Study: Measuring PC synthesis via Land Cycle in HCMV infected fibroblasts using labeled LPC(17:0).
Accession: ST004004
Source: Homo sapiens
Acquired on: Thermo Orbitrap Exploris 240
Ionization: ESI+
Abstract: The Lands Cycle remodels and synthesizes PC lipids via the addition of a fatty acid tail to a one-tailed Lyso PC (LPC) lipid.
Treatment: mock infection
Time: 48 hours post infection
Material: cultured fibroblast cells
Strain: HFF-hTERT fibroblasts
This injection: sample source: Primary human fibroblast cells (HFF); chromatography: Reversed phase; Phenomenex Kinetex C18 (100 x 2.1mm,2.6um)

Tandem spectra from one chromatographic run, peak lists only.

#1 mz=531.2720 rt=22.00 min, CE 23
- big peaks [above 30% of base peak]: 531.271
- small peaks [below 10%]: 475.399 / 80.929 / 213.830 / 207.866

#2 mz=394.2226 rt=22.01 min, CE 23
- big peaks [above 30% of base peak]: 324.682 / 228.967 / 72.954 / 262.317 / 86.121 / 52.983 / 83.073

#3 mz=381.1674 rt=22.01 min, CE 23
- big peaks [above 30% of base peak]: 381.167
- small peaks [below 10%]: 112.130

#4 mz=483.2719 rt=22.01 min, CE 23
- big peaks [above 30% of base peak]: 483.271
- small peaks [below 10%]: 72.931 / 260.250 / 223.923 / 112.088

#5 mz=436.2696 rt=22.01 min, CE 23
- big peaks [above 30% of base peak]: 202.089 / 228.974 / 296.888 / 116.886 / 388.422 / 189.843 / 374.206 / 148.024

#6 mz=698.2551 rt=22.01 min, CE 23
- big peaks [above 30% of base peak]: 221.083 / 105.070 / 205.121 / 443.715 / 421.303 / 255.824 / 594.286

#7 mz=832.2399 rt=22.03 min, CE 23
- big peaks [above 30% of base peak]: 355.070 / 299.061
- mid-size peaks [10-30%]: 415.037 / 281.051 / 221.085 / 429.089 / 503.109 / 239.095 / 226.951 / 149.045

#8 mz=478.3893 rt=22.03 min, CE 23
- big peaks [above 30% of base peak]: 150.612 / 54.858 / 111.771 / 291.666 / 118.482 / 165.779 / 89.786 / 456.415 / 77.730 / 87.302

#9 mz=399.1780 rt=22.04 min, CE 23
- big peaks [above 30% of base peak]: 399.178
- small peaks [below 10%]: 116.107 / 134.118

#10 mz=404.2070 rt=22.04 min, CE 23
- big peaks [above 30% of base peak]: 404.209 / 50.053 / 267.877 / 146.121

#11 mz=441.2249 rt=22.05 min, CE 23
- big peaks [above 30% of base peak]: 441.225
- small peaks [below 10%]: 155.020

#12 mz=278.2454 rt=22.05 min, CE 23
- big peaks [above 30% of base peak]: 278.245
- mid-size peaks [10-30%]: 202.089 / 68.006 / 181.795 / 140.082 / 137.008
- small peaks [below 10%]: 61.902 / 76.016

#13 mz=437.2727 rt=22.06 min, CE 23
- big peaks [above 30% of base peak]: 433.124 / 153.845 / 205.773 / 134.990 / 319.790 / 184.239 / 68.069 / 61.923 / 108.959

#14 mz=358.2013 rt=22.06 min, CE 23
- big peaks [above 30% of base peak]: 358.200 / 113.999 / 274.811 / 64.945 / 78.902 / 207.070

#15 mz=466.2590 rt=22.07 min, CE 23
- big peaks [above 30% of base peak]: 110.083 / 158.111 / 222.810 / 162.047 / 58.947

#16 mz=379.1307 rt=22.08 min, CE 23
- big peaks [above 30% of base peak]: 228.963 / 109.077 / 196.163 / 57.001 / 147.175 / 291.736 / 175.958

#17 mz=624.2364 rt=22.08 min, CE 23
- big peaks [above 30% of base peak]: 83.977 / 546.466 / 582.370 / 215.910 / 387.927 / 405.345

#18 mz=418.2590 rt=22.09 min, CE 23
- big peaks [above 30% of base peak]: 98.879 / 313.864 / 418.261 / 95.863 / 187.127

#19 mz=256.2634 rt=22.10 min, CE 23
- big peaks [above 30% of base peak]: 256.263
- small peaks [below 10%]: 256.186

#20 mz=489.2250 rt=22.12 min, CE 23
- big peaks [above 30% of base peak]: 489.225
- small peaks [below 10%]: 228.964 / 202.089 / 158.912 / 418.992 / 62.027 / 250.808 / 54.944 / 401.184

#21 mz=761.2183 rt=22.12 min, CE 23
- big peaks [above 30% of base peak]: 184.073
- mid-size peaks [10-30%]: 299.062 / 300.060 / 202.089 / 505.103 / 418.037 / 469.979 / 149.045 / 504.109 / 228.966

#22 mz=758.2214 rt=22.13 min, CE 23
- big peaks [above 30% of base peak]: 299.062 / 429.088 / 503.107 / 415.036 / 281.051 / 355.069 / 359.028
- mid-size peaks [10-30%]: 239.095 / 221.085 / 758.222

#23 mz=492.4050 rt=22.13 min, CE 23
- big peaks [above 30% of base peak]: 202.089 / 228.970 / 200.166 / 420.469 / 474.853 / 102.919 / 327.984 / 317.941 / 209.855 / 69.977

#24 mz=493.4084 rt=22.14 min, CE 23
- big peaks [above 30% of base peak]: 209.117 / 135.081 / 202.089 / 284.928 / 132.020 / 78.111 / 98.042

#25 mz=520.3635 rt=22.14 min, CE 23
- big peaks [above 30% of base peak]: 202.089 / 127.954 / 225.258 / 204.776 / 66.052 / 110.090 / 510.538 / 422.968

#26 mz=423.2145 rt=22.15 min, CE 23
- big peaks [above 30% of base peak]: 423.214
- small peaks [below 10%]: 228.969 / 363.789 / 321.372 / 190.163 / 83.070 / 147.997 / 84.930

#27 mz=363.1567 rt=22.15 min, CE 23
- big peaks [above 30% of base peak]: 363.156
- small peaks [below 10%]: 202.089 / 228.961 / 98.123 / 221.082 / 154.023 / 89.049 / 88.978

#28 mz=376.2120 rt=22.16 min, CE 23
- big peaks [above 30% of base peak]: 202.078 / 376.212
- mid-size peaks [10-30%]: 228.964 / 101.881

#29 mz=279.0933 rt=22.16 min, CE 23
- big peaks [above 30% of base peak]: 279.093
- mid-size peaks [10-30%]: 202.078
- small peaks [below 10%]: 195.187 / 181.026 / 228.970 / 112.944 / 103.128 / 124.036 / 250.159

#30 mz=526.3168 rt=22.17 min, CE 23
- big peaks [above 30% of base peak]: 202.077
- mid-size peaks [10-30%]: 340.232 / 180.165 / 232.925 / 105.105 / 91.129

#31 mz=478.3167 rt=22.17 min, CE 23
- big peaks [above 30% of base peak]: 202.077
- mid-size peaks [10-30%]: 159.731 / 203.081 / 151.409 / 313.255 / 57.820 / 54.772

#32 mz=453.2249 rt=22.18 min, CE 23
- big peaks [above 30% of base peak]: 453.223 / 202.077
- mid-size peaks [10-30%]: 228.970
- small peaks [below 10%]: 103.126 / 234.967 / 64.946

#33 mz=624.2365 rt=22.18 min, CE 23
- big peaks [above 30% of base peak]: 202.078
- mid-size peaks [10-30%]: 584.809 / 121.972

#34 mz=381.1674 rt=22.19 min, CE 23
- big peaks [above 30% of base peak]: 381.167
- small peaks [below 10%]: 202.078 / 228.969 / 329.160 / 188.074 / 54.964 / 254.148 / 232.852

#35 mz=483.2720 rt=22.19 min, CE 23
- big peaks [above 30% of base peak]: 202.077
- mid-size peaks [10-30%]: 312.244 / 120.997 / 99.984 / 361.262

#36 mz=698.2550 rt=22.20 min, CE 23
- big peaks [above 30% of base peak]: 228.962 / 295.103 / 79.968 / 399.711 / 360.797 / 372.343

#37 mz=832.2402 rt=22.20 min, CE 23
- big peaks [above 30% of base peak]: 355.070
- mid-size peaks [10-30%]: 299.062 / 221.084 / 429.089 / 281.050 / 503.107 / 239.095 / 261.086 / 415.035
- small peaks [below 10%]: 348.181

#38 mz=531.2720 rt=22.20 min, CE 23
- big peaks [above 30% of base peak]: 531.272
- mid-size peaks [10-30%]: 202.089
- small peaks [below 10%]: 228.963 / 432.320 / 526.781 / 345.344 / 189.883 / 332.408

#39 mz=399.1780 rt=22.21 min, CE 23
- big peaks [above 30% of base peak]: 399.177
- small peaks [below 10%]: 202.066 / 356.419 / 60.092 / 134.118 / 162.133 / 61.932 / 380.350 / 176.857 / 308.047

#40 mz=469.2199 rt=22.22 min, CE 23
- big peaks [above 30% of base peak]: 469.220
- small peaks [below 10%]: 228.025 / 91.039 / 414.831 / 278.727 / 208.814

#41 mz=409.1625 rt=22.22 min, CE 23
- big peaks [above 30% of base peak]: 409.161 / 318.792
- mid-size peaks [10-30%]: 336.804
- small peaks [below 10%]: 104.869 / 363.788 / 354.366 / 394.131 / 173.843 / 258.784

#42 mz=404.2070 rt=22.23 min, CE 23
- big peaks [above 30% of base peak]: 332.807 / 91.974 / 230.001 / 221.981 / 220.179 / 112.152 / 102.975 / 91.886 / 189.242 / 168.816

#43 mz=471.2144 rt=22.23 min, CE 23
- big peaks [above 30% of base peak]: 471.214
- small peaks [below 10%]: 166.132 / 67.912 / 232.769 / 123.013 / 126.129

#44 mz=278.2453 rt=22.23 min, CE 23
- big peaks [above 30% of base peak]: 278.245 / 202.089 / 154.860
- mid-size peaks [10-30%]: 137.823 / 197.899

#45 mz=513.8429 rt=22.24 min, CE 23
- big peaks [above 30% of base peak]: 202.089 / 210.798 / 299.724 / 102.101 / 78.990

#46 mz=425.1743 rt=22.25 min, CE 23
- big peaks [above 30% of base peak]: 425.175
- small peaks [below 10%]: 76.058 / 306.774 / 158.133 / 298.168

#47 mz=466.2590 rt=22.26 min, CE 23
- big peaks [above 30% of base peak]: 228.969 / 118.859 / 202.031 / 137.970 / 190.880

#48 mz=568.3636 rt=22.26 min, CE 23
- big peaks [above 30% of base peak]: 202.089 / 103.056 / 228.971 / 109.118 / 521.315 / 181.117 / 357.730 / 186.989 / 303.820 / 82.917

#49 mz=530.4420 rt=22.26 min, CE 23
- big peaks [above 30% of base peak]: 360.007 / 59.925 / 77.945 / 88.881 / 225.774 / 305.019 / 61.009

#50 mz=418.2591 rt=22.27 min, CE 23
- big peaks [above 30% of base peak]: 202.089 / 123.085 / 73.989 / 53.938 / 243.207

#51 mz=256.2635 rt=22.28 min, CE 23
- big peaks [above 30% of base peak]: 256.263
- small peaks [below 10%]: 256.185

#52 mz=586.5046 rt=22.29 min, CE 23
- big peaks [above 30% of base peak]: 89.060 / 289.049 / 228.967 / 435.327 / 443.416

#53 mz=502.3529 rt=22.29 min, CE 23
- big peaks [above 30% of base peak]: 299.062 / 415.038 / 202.089 / 281.051 / 56.053

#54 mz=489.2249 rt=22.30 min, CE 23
- big peaks [above 30% of base peak]: 489.225
- small peaks [below 10%]: 202.089 / 268.794 / 114.053 / 100.853

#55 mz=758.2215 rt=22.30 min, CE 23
- big peaks [above 30% of base peak]: 184.073 / 300.062 / 299.063 / 301.059 / 228.964 / 430.090
- mid-size peaks [10-30%]: 88.978 / 506.104 / 431.085 / 281.050

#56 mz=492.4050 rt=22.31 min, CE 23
- big peaks [above 30% of base peak]: 228.971 / 247.931 / 352.777 / 316.210 / 366.390

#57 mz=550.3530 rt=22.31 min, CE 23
- big peaks [above 30% of base peak]: 447.591 / 166.619 / 465.667 / 160.733 / 138.019 / 152.929

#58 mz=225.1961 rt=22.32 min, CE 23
- big peaks [above 30% of base peak]: 225.196
- small peaks [below 10%]: 70.974 / 126.071

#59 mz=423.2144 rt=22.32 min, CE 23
- big peaks [above 30% of base peak]: 423.214
- small peaks [below 10%]: 155.031 / 97.866 / 159.853 / 174.097 / 105.945 / 331.735 / 87.072 / 109.059 / 122.975

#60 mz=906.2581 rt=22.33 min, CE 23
- big peaks [above 30% of base peak]: 429.090 / 355.071 / 202.089 / 738.784 / 661.065 / 624.527 / 630.760 / 475.907
- mid-size peaks [10-30%]: 566.665 / 228.966

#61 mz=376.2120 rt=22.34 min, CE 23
- big peaks [above 30% of base peak]: 376.211 / 202.089 / 56.897 / 353.935 / 81.049 / 260.874 / 107.992

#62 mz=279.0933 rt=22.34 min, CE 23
- big peaks [above 30% of base peak]: 279.093
- small peaks [below 10%]: 202.089 / 228.963 / 206.215 / 178.184 / 70.948 / 99.089 / 62.005 / 101.002

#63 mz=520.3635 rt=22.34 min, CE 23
- big peaks [above 30% of base peak]: 202.089 / 228.967 / 75.999 / 144.845

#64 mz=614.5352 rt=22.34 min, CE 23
- big peaks [above 30% of base peak]: 521.752 / 203.071 / 238.227 / 83.935

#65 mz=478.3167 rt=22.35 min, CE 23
- big peaks [above 30% of base peak]: 202.089 / 93.880 / 140.971 / 208.120

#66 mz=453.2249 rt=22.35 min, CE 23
- big peaks [above 30% of base peak]: 453.225
- mid-size peaks [10-30%]: 69.936 / 360.872 / 230.256 / 178.814 / 102.869 / 267.149

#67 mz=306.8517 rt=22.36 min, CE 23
- big peaks [above 30% of base peak]: 306.852 / 164.920
- mid-size peaks [10-30%]: 202.089
- small peaks [below 10%]: 50.959

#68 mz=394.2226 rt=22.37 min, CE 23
- big peaks [above 30% of base peak]: 202.089 / 319.962 / 164.921 / 68.932 / 54.013 / 254.726 / 173.985 / 286.240 / 228.972 / 196.206

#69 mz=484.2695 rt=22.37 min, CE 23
- big peaks [above 30% of base peak]: 484.276 / 202.089
- mid-size peaks [10-30%]: 86.027 / 85.925 / 431.360 / 219.843 / 164.920 / 56.941

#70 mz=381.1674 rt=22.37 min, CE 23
- big peaks [above 30% of base peak]: 381.167
- small peaks [below 10%]: 228.965 / 139.056 / 271.326 / 126.999 / 200.258

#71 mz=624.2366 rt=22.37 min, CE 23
- big peaks [above 30% of base peak]: 117.848 / 380.288 / 73.037 / 86.941

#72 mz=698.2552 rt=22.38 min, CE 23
- big peaks [above 30% of base peak]: 88.978 / 295.104 / 345.086 / 645.911 / 261.985 / 653.560 / 335.115 / 82.953 / 345.116

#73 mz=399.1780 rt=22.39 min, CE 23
- big peaks [above 30% of base peak]: 399.178
- small peaks [below 10%]: 228.968 / 148.138 / 204.164 / 77.989

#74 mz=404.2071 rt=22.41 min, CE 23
- big peaks [above 30% of base peak]: 236.969 / 203.165 / 87.929 / 337.762 / 322.932 / 87.884 / 190.188

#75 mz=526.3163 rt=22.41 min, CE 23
- big peaks [above 30% of base peak]: 228.966 / 202.066 / 164.921 / 71.929 / 375.154 / 257.772 / 113.930 / 343.013 / 196.154

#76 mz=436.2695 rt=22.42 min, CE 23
- big peaks [above 30% of base peak]: 202.077
- mid-size peaks [10-30%]: 84.060 / 150.937 / 168.071 / 167.174 / 97.027 / 157.080 / 148.862 / 61.000

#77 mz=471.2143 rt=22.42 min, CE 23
- big peaks [above 30% of base peak]: 471.213 / 202.077
- mid-size peaks [10-30%]: 359.332 / 203.082 / 192.799
- small peaks [below 10%]: 64.977 / 181.055 / 139.043

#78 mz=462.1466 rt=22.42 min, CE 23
- big peaks [above 30% of base peak]: 202.077
- mid-size peaks [10-30%]: 164.921 / 190.060 / 134.177 / 452.488 / 416.714 / 345.922

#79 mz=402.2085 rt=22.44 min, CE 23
- big peaks [above 30% of base peak]: 202.077
- mid-size peaks [10-30%]: 400.224 / 149.165 / 141.015 / 77.920

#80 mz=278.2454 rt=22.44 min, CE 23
- big peaks [above 30% of base peak]: 202.077
- mid-size peaks [10-30%]: 278.246 / 147.927 / 205.819 / 120.949 / 63.899 / 54.975 / 50.004

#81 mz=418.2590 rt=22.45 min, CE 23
- big peaks [above 30% of base peak]: 202.078
- mid-size peaks [10-30%]: 197.146 / 64.882 / 292.943 / 157.827 / 207.209

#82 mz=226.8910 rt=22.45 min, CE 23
- big peaks [above 30% of base peak]: 202.078
- mid-size peaks [10-30%]: 226.891 / 187.840 / 150.018

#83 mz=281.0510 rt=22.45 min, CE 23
- big peaks [above 30% of base peak]: 202.077 / 281.051
- mid-size peaks [10-30%]: 164.913 / 70.903

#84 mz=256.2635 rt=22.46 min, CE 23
- big peaks [above 30% of base peak]: 256.263
- small peaks [below 10%]: 256.184

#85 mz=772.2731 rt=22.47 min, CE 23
- big peaks [above 30% of base peak]: 694.545 / 80.948 / 114.884 / 612.524

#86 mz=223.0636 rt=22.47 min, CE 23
- big peaks [above 30% of base peak]: 223.063 / 202.089
- mid-size peaks [10-30%]: 115.980 / 138.876 / 66.918

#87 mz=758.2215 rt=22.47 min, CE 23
- big peaks [above 30% of base peak]: 299.062 / 429.089 / 503.108 / 355.070 / 415.036 / 359.028
- mid-size peaks [10-30%]: 281.051 / 239.096 / 341.018 / 221.085

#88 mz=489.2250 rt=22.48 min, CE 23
- big peaks [above 30% of base peak]: 489.225
- small peaks [below 10%]: 228.969 / 202.089 / 400.985 / 52.946 / 295.284 / 53.930

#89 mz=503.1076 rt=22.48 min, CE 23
- big peaks [above 30% of base peak]: 299.062 / 415.036 / 281.052 / 149.045 / 397.308 / 137.935 / 228.971 / 169.831 / 98.942

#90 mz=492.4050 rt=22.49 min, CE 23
- big peaks [above 30% of base peak]: 208.036 / 488.365 / 418.473 / 374.205 / 95.045 / 291.250

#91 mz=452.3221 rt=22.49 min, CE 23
- big peaks [above 30% of base peak]: 228.967 / 220.792 / 379.146 / 416.690 / 115.838 / 136.082 / 62.067

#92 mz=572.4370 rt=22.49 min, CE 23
- big peaks [above 30% of base peak]: 228.969 / 133.086 / 164.920 / 300.761 / 166.198 / 82.057 / 327.147 / 352.810 / 83.903

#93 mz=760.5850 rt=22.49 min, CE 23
- big peaks [above 30% of base peak]: 299.062 / 431.085 / 184.073 / 505.107 / 355.070 / 417.035 / 301.059 / 281.051 / 300.063 / 430.088

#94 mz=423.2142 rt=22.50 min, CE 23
- big peaks [above 30% of base peak]: 423.214
- small peaks [below 10%]: 90.186 / 162.104 / 183.277 / 67.980 / 66.224 / 52.765 / 50.101 / 195.573

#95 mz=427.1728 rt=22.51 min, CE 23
- big peaks [above 30% of base peak]: 427.171
- mid-size peaks [10-30%]: 399.133 / 86.933 / 173.908

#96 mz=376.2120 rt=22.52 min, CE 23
- big peaks [above 30% of base peak]: 202.089 / 376.211 / 88.978 / 166.147 / 219.936 / 93.932 / 105.059 / 74.989 / 83.894 / 96.864

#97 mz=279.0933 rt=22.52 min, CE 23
- big peaks [above 30% of base peak]: 279.093
- small peaks [below 10%]: 228.971 / 80.911 / 51.894 / 82.945 / 223.817

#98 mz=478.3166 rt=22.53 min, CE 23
- big peaks [above 30% of base peak]: 368.049 / 118.158 / 460.280 / 79.927 / 100.975 / 81.920 / 84.087 / 62.042

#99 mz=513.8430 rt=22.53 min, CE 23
- big peaks [above 30% of base peak]: 202.089 / 78.995 / 228.960 / 201.070 / 120.879 / 303.691 / 463.732 / 62.049

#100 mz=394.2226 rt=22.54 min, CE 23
- big peaks [above 30% of base peak]: 164.920 / 228.968 / 114.112 / 61.087 / 95.886 / 200.090 / 55.951 / 110.016

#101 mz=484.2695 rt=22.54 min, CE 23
- big peaks [above 30% of base peak]: 484.275 / 202.089 / 238.153 / 228.965 / 319.232 / 275.286
- mid-size peaks [10-30%]: 309.680 / 291.815 / 58.971 / 183.843

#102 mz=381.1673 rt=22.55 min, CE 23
- big peaks [above 30% of base peak]: 381.167
- small peaks [below 10%]: 70.791 / 232.176 / 125.188 / 54.047 / 80.551 / 66.160 / 91.423 / 55.450

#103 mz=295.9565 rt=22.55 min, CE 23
- big peaks [above 30% of base peak]: 202.066 / 228.969 / 50.956 / 111.103 / 94.067 / 86.996

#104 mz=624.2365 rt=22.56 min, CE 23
- big peaks [above 30% of base peak]: 315.851 / 130.859 / 480.056 / 143.115 / 361.773 / 124.148 / 373.389

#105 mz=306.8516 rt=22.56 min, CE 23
- big peaks [above 30% of base peak]: 164.921 / 306.851
- mid-size peaks [10-30%]: 228.968 / 139.079 / 107.029 / 267.283 / 86.068

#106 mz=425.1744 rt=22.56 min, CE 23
- big peaks [above 30% of base peak]: 425.175
- mid-size peaks [10-30%]: 245.056 / 232.910 / 60.990 / 202.929 / 331.887

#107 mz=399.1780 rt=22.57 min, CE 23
- big peaks [above 30% of base peak]: 399.178
- small peaks [below 10%]: 90.977 / 270.111 / 158.928

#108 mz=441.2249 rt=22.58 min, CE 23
- big peaks [above 30% of base peak]: 441.224
- small peaks [below 10%]: 218.934 / 232.116 / 297.323 / 76.050 / 192.894

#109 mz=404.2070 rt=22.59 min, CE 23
- big peaks [above 30% of base peak]: 88.978 / 73.937 / 59.917 / 202.986

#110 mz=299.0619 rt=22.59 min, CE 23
- big peaks [above 30% of base peak]: 225.128 / 202.066 / 299.062 / 202.089 / 159.018 / 216.058 / 73.979
- mid-size peaks [10-30%]: 130.988

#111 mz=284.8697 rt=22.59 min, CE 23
- big peaks [above 30% of base peak]: 139.038 / 150.872 / 125.108 / 152.911

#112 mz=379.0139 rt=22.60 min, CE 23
- big peaks [above 30% of base peak]: 174.298 / 144.353 / 132.708 / 59.792 / 54.434 / 51.733 / 144.222 / 62.808

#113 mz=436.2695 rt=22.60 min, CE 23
- big peaks [above 30% of base peak]: 228.965 / 164.920 / 209.228 / 73.967 / 265.184

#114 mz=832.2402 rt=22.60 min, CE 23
- big peaks [above 30% of base peak]: 355.070
- mid-size peaks [10-30%]: 221.085 / 429.089 / 299.062 / 415.038 / 281.051 / 202.089 / 239.095 / 359.029
- small peaks [below 10%]: 591.069

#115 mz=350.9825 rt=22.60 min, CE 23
- big peaks [above 30% of base peak]: 53.248 / 262.702 / 51.036 / 95.169 / 52.663 / 120.601 / 52.436 / 154.197 / 86.831 / 53.348

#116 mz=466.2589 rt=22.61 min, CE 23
- big peaks [above 30% of base peak]: 202.089 / 164.922 / 181.784 / 134.111 / 50.920

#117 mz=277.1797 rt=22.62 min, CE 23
- big peaks [above 30% of base peak]: 277.180
- mid-size peaks [10-30%]: 228.974
- small peaks [below 10%]: 79.921 / 129.104

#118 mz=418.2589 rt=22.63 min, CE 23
- big peaks [above 30% of base peak]: 88.978 / 294.112 / 228.962 / 105.957 / 164.126 / 157.812
